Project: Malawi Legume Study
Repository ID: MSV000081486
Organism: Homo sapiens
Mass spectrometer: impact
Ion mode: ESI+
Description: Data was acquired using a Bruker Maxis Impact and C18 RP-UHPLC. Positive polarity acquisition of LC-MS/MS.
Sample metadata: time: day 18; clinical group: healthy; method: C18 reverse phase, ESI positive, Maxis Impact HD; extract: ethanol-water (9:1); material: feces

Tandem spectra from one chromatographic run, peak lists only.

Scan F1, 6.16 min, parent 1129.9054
149.133 34
163.149 35
195.139 30
203.183 34
209.155 30
249.190 35
323.276 58
341.287 90
359.297 999
360.301 264
735.596 62
736.605 58
753.605 331
754.610 156
755.617 37

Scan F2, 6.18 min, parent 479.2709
97.104 42
98.987 35
124.016 81
125.135 40
155.011 51
184.070 33
193.114 48
196.976 34
216.976 35
234.064 32
266.274 46
289.683 32
292.694 33
308.299 64
309.301 47
312.167 41
313.283 33
337.216 34
339.292 999
340.294 238
341.303 41
396.743 31
409.730 42
415.249 57
419.233 41
419.268 55
433.258 47
434.275 32
451.268 79
459.348 34
462.297 175
463.322 46
476.276 48
476.334 79
477.272 39

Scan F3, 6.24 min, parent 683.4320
121.065 30
142.062 23
155.068 21
163.059 29
178.890 24
184.081 36
185.051 31
199.098 22
204.093 28
247.208 20
252.269 20
309.259 29
363.204 27
365.268 33
379.256 26
403.152 24
405.252 30
433.201 21
443.165 21
457.255 21
460.284 24
471.180 22
479.215 26
479.696 21
499.371 20
566.833 33
576.145 21
589.646 23
597.328 55
625.667 25
630.247 21
647.463 30
679.455 21
680.487 45
681.514 32
683.438 999

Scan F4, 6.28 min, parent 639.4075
120.970 29
136.026 34
144.052 28
161.000 29
199.095 27
202.202 27
242.282 36
279.050 28
287.145 30
303.188 25
312.217 30
315.665 30
322.204 36
338.106 38
339.221 201
340.996 32
357.233 86
358.240 36
373.213 25
375.250 38
395.332 29
417.873 36
437.113 32
437.984 33
454.369 36
523.829 41
543.250 29
553.303 47
575.886 30
580.292 35
597.316 52
598.550 33
618.320 32
637.267 42
637.391 38
639.410 999

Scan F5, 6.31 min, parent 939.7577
321.213 97
339.224 424
340.228 80
345.240 143
357.234 445
358.236 82
375.245 192
376.247 41
639.491 999
640.493 411
641.495 89

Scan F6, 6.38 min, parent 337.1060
123.039 23
163.021 33
177.025 37
212.110 23
217.138 37
307.187 21
312.175 27
320.297 27
321.219 23
330.111 28
331.217 29
335.096 23
337.106 999

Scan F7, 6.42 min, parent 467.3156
84.082 35
133.101 30
173.024 29
207.180 35
236.960 30
250.263 34
252.085 41
264.277 40
289.171 55
292.300 325
293.205 29
293.308 72
298.977 32
299.261 106
310.314 45
311.317 106
327.137 27
327.298 112
328.308 37
331.283 34
345.270 27
367.263 131
368.271 27
372.285 36
377.218 27
379.023 37
408.072 37
433.303 41
446.267 40
446.315 47
448.323 34
457.981 41
464.315 341
465.247 40
465.319 283
467.318 999

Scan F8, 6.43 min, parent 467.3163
80.948 36
84.961 35
95.088 80
124.075 42
124.097 38
145.005 35
149.059 36
155.014 94
169.037 38
173.025 38
184.111 36
198.069 46
229.035 38
259.012 34
292.307 237
296.274 36
299.262 115
310.313 182
311.314 88
327.289 112
339.235 35
357.232 38
367.261 178
382.314 35
391.271 51
408.229 39
417.103 36
436.205 55
445.305 35
446.843 40
448.326 35
450.306 62
451.447 77
464.313 720
465.326 406
467.312 999

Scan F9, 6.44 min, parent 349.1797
87.084 69
98.071 52
135.115 47
136.935 40
165.165 54
177.001 50
209.119 38
259.049 47
275.156 50
275.183 50
285.212 80
286.011 62
317.167 45
322.215 40
329.250 62
332.275 47
347.274 45
349.177 999

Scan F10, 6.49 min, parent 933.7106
337.208 107
343.224 381
355.218 464
356.222 106
373.229 338
374.233 65
635.459 999
636.461 402
637.465 91
641.476 39

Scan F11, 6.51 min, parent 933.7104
337.209 101
343.225 329
355.219 473
356.221 95
373.229 316
374.233 79
635.460 999
636.462 412
637.464 89
641.473 45

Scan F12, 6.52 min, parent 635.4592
139.047 40
200.142 29
203.076 28
203.097 28
251.899 44
321.241 175
337.110 181
337.156 42
337.211 223
338.108 114
339.122 28
343.224 45
355.218 907
356.224 183
359.212 46
373.173 34
373.230 752
374.231 167
377.252 28
492.105 30
623.176 30
635.459 999

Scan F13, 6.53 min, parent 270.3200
83.087 79
85.105 68
97.077 106
109.028 133
136.924 65
138.977 86
154.945 79
165.160 55
220.006 68
229.235 86
236.137 130
252.139 99
260.179 79
260.261 106
270.321 999

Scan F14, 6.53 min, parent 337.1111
76.042 553
97.096 383
136.931 489
139.096 744
158.149 404
173.063 616
205.075 999
211.049 468
213.190 489
215.989 340
224.119 510
233.192 404
241.202 893
249.197 553
261.105 425
263.240 404
277.118 553
290.118 383
299.240 361
318.231 553
321.173 340
327.727 468
335.102 425
335.167 893

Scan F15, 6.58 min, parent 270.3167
109.102 463
110.108 487
113.964 512
144.102 609
161.139 804
171.022 658
171.068 439
187.930 487
190.842 487
218.994 755
223.202 512
226.105 512
229.157 999
233.120 585
239.118 634
251.203 487
251.252 975

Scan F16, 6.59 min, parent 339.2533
109.101 42
117.066 59
133.077 76
134.989 56
135.118 52
189.035 61
199.148 61
200.139 69
236.253 81
243.065 101
249.239 59
261.009 61
274.203 44
296.160 42
296.301 44
299.094 47
313.262 64
315.225 44
317.201 91
317.252 74
329.154 64
333.245 44
334.931 42
337.108 999
337.271 101
339.250 719

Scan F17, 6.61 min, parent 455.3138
81.073 58
98.986 38
109.102 26
123.040 26
140.069 75
140.910 31
143.085 32
151.139 34
165.126 36
238.150 27
257.111 53
259.008 26
280.292 42
283.273 35
311.193 27
313.276 129
314.284 43
317.300 27
318.206 47
325.270 27
337.260 27
339.247 71
340.259 31
355.272 101
356.108 58
370.257 30
391.218 30
410.230 34
412.283 31
424.333 35
426.185 27
434.303 27
439.320 34
452.311 63
453.321 109
455.316 999

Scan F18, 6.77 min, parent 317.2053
76.039 28
85.099 32
86.093 32
95.070 47
105.004 49
139.146 54
149.064 263
159.098 33
209.032 60
237.144 42
269.174 42
273.010 37
274.952 57
278.127 60
315.179 27
315.223 35
315.269 40
317.208 999

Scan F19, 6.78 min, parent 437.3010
98.982 36
121.102 45
124.091 51
167.151 53
237.109 37
243.221 71
252.956 36
266.291 51
267.286 71
268.259 47
273.227 49
284.298 49
290.262 37
299.170 55
299.263 49
311.169 41
315.295 32
317.210 69
332.194 32
337.129 36
337.213 113
338.209 36
339.220 37
366.199 37
373.220 49
380.284 43
393.224 51
399.270 34
399.330 51
400.330 79
416.341 36
418.342 51
421.277 39
435.284 85
435.770 55
437.305 999

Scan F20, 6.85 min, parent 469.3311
80.952 84
81.068 67
95.087 44
112.075 42
138.055 47
140.064 60
149.053 63
155.010 54
188.003 37
192.104 46
200.027 47
243.023 37
250.783 37
264.258 39
286.090 39
299.250 54
302.301 42
303.189 39
327.284 42
343.218 49
344.172 44
351.211 42
369.284 284
370.288 147
395.219 40
411.845 47
414.243 44
416.285 58
418.264 77
426.280 42
428.088 44
435.263 42
451.308 46
467.215 39
467.320 151
469.331 999

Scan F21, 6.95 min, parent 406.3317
90.976 48
105.000 33
113.130 48
137.024 54
145.134 112
151.151 42
161.014 66
207.101 46
219.138 54
221.031 39
319.234 31
321.288 41
337.113 62
358.038 56
366.190 31
367.259 58
375.045 31
381.237 52
382.999 41
400.004 33
404.266 39
404.313 83
406.335 999

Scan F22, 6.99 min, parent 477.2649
81.067 48
125.059 52
142.028 56
145.105 40
157.010 50
165.057 52
173.026 36
176.994 60
180.986 48
210.984 42
223.068 52
251.019 66
251.045 215
278.291 58
286.140 68
303.118 36
306.315 152
307.112 50
307.323 48
308.119 98
315.253 36
328.289 68
362.180 38
363.172 239
364.181 38
371.185 42
381.189 34
381.298 40
419.232 114
420.249 72
457.321 50
460.384 40
474.259 38
474.297 46
475.300 102
477.260 999

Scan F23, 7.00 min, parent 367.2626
76.038 43
76.075 53
138.145 70
161.815 59
211.006 39
259.252 53
264.269 76
287.098 43
290.230 53
291.273 53
294.321 37
299.199 65
308.911 45
329.200 65
338.313 41
339.046 43
365.043 53
365.137 119
367.263 999

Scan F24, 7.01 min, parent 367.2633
83.087 22
105.071 29
121.075 25
121.102 19
130.029 31
132.105 25
141.020 27
155.057 23
212.214 25
213.146 19
229.199 24
233.074 23
236.790 30
237.215 21
248.012 25
267.088 18
273.177 27
283.112 27
307.263 38
309.181 47
326.798 27
329.198 45
333.170 31
333.202 21
336.250 23
338.217 21
365.113 39
365.138 176
365.262 30
365.319 59
367.262 999

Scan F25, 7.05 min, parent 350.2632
79.051 484
90.049 303
117.071 409
125.024 394
137.127 303
138.140 318
177.092 333
179.085 454
181.084 409
221.223 273
231.146 333
247.236 273
255.052 257
303.193 394
309.238 257
313.161 439
313.270 242
316.127 378
320.220 303
331.220 999
332.221 288
344.069 333

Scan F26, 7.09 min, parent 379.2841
82.868 34
91.040 47
97.101 49
120.082 49
149.015 47
159.028 38
188.904 38
191.020 57
193.124 62
209.050 47
213.110 60
219.176 53
224.199 47
225.089 40
249.193 64
263.122 38
294.146 55
317.208 72
319.275 51
334.168 45
336.030 126
337.099 47
339.222 47
343.189 75
343.208 107
353.201 38
357.981 45
358.197 43
359.112 43
359.220 45
359.314 47
361.173 49
361.205 36
377.187 96
377.277 92
379.285 999

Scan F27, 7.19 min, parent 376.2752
83.081 132
111.115 68
121.062 204
122.069 79
136.121 87
138.082 106
139.112 117
153.087 79
167.026 72
192.103 125
234.199 95
243.217 72
247.251 151
258.120 72
265.256 212
298.945 136
315.261 79
334.172 72
335.154 61
336.915 72
337.212 79
339.289 68
343.229 102
356.971 132
357.229 64
358.321 151
359.835 76
360.374 61
374.225 79
376.278 999

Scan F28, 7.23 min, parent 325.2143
90.978 54
93.056 75
109.103 137
111.113 51
123.044 48
135.999 59
143.990 70
149.134 51
153.126 48
164.151 67
177.169 54
193.032 48
234.000 54
246.231 67
252.083 62
273.134 59
279.241 64
282.978 51
283.267 59
285.068 56
307.158 43
307.183 43
320.892 54
323.266 113
325.213 999

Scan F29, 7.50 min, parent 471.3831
109.068 81
123.040 48
164.922 43
187.042 58
188.073 56
190.086 61
206.099 58
207.054 71
207.206 51
227.200 46
247.016 41
253.257 46
283.118 58
291.151 51
299.264 76
303.179 81
309.211 63
327.158 51
336.926 41
351.288 79
374.128 58
386.969 48
409.182 43
412.403 79
428.357 46
429.235 79
431.356 53
436.255 48
450.346 43
454.349 51
459.793 53
469.276 71
469.330 46
469.366 84
469.525 48
471.381 999

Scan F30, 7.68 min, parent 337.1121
84.089 428
133.099 490
139.114 449
151.984 449
163.144 387
174.073 469
174.981 347
183.079 428
238.999 490
245.058 408
280.114 367
308.889 469
319.302 469
335.298 999
335.333 408
